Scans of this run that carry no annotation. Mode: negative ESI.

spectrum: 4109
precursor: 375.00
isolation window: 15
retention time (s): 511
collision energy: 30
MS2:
102.99 | 15; 118.96 | 13; 130.98 | 22; 132.98 | 12; 146.96 | 100
160.98 | 9; 174.95 | 68; 190.97 | 9; 216.97 | 11; 218.97 | 11
220.93 | 9; 232.98 | 11; 236.91 | 11; 264.90 | 16; 278.92 | 11
304.91 | 12; 306.91 | 10; 334.91 | 9

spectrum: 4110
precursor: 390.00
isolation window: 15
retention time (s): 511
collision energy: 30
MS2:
102.99 | 46; 117.00 | 22; 118.96 | 23; 130.98 | 65; 132.98 | 44
146.96 | 100; 158.98 | 18; 160.98 | 36; 174.95 | 67; 204.95 | 16
218.97 | 18; 220.93 | 27; 232.95 | 36; 232.98 | 19; 234.94 | 19
246.96 | 13; 248.92 | 25; 264.90 | 17

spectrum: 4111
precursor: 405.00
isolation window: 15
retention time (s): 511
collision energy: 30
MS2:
102.99 | 15; 117.00 | 13; 118.96 | 15; 130.98 | 46; 131.98 | 8
132.98 | 34; 146.96 | 100; 158.98 | 20; 160.98 | 27; 174.95 | 85
220.93 | 13; 230.97 | 7; 234.94 | 9; 246.96 | 6; 248.92 | 25
274.96 | 16; 276.92 | 13; 288.94 | 6

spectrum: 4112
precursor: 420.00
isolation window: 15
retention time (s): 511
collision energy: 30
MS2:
118.96 | 9; 130.98 | 13; 132.98 | 12; 146.96 | 100; 158.98 | 9
160.98 | 13; 174.95 | 83; 175.96 | 3; 178.95 | 3; 220.93 | 5
248.92 | 8; 276.92 | 17; 288.94 | 4; 304.91 | 10; 387.28 | 6
406.88 | 3; 419.30 | 5; 420.30 | 3

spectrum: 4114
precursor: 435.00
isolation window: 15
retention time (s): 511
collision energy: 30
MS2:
118.96 | 6; 146.96 | 87; 174.95 | 100; 175.96 | 3; 304.91 | 15
350.89 | 3; 434.87 | 3

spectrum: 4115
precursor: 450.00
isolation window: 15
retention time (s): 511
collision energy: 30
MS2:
87.01 | 25; 118.96 | 32; 130.98 | 25; 146.96 | 100; 174.96 | 58
234.94 | 57; 236.91 | 43; 238.92 | 34; 250.92 | 29; 264.90 | 92
310.88 | 36; 310.96 | 29; 338.87 | 29; 338.96 | 30; 354.87 | 32
366.87 | 36; 382.86 | 36; 410.85 | 27

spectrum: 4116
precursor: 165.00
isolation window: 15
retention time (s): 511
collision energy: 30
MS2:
68.99 | 100; 86.99 | 12; 102.99 | 74; 103.99 | 12; 104.99 | 18
114.99 | 3; 118.96 | 17; 130.98 | 95; 131.98 | 16; 132.98 | 36
146.96 | 8

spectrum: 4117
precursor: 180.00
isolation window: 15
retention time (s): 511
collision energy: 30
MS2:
118.96 | 52; 146.96 | 100; 174.95 | 6

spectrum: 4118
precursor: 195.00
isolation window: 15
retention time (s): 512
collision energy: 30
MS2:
61.99 | 30; 108.99 | 10; 118.96 | 9; 132.98 | 30; 134.98 | 9
150.94 | 9; 150.99 | 35; 152.97 | 15; 154.95 | 22; 160.98 | 25
166.98 | 12; 168.95 | 16; 168.96 | 100; 169.96 | 11; 178.93 | 10
181.00 | 19; 182.98 | 24; 186.97 | 9

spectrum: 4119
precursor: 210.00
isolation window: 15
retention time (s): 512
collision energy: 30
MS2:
102.99 | 8; 130.98 | 7; 144.01 | 26; 160.98 | 8; 168.96 | 74
169.96 | 7; 170.96 | 7; 180.96 | 23; 182.98 | 100; 183.98 | 14
184.97 | 8; 188.97 | 10; 196.99 | 9; 197.99 | 35; 200.99 | 8
204.03 | 30; 207.01 | 10; 207.14 | 7

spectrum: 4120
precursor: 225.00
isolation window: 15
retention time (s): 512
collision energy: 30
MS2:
68.99 | 8; 102.99 | 9; 112.98 | 11; 130.98 | 17; 132.98 | 14
146.96 | 8; 148.97 | 10; 152.97 | 24; 158.98 | 8; 166.98 | 38
180.96 | 47; 181.97 | 8; 194.98 | 62; 195.98 | 9; 196.94 | 11
196.99 | 100; 197.99 | 12; 198.99 | 8

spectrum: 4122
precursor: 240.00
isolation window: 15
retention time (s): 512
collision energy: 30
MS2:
89.01 | 17; 102.99 | 38; 117.00 | 26; 130.98 | 38; 132.98 | 41
146.96 | 36; 150.99 | 60; 162.99 | 16; 174.95 | 26; 181.00 | 65
188.97 | 19; 196.94 | 30; 202.99 | 24; 209.00 | 100; 210.00 | 25
210.96 | 17; 210.99 | 15; 216.97 | 17

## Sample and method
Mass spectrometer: Thermo Q Exactive Orbitrap
Sample: run type: standard; material: small molecule standard mixes; method: negative ion mode, C18 reversed phase; sample source: standards (STD); chromatography: Reversed phase; Thermo Hypersil GOLD aQ C18 (100 x 2.1mm,1.9um)
Title: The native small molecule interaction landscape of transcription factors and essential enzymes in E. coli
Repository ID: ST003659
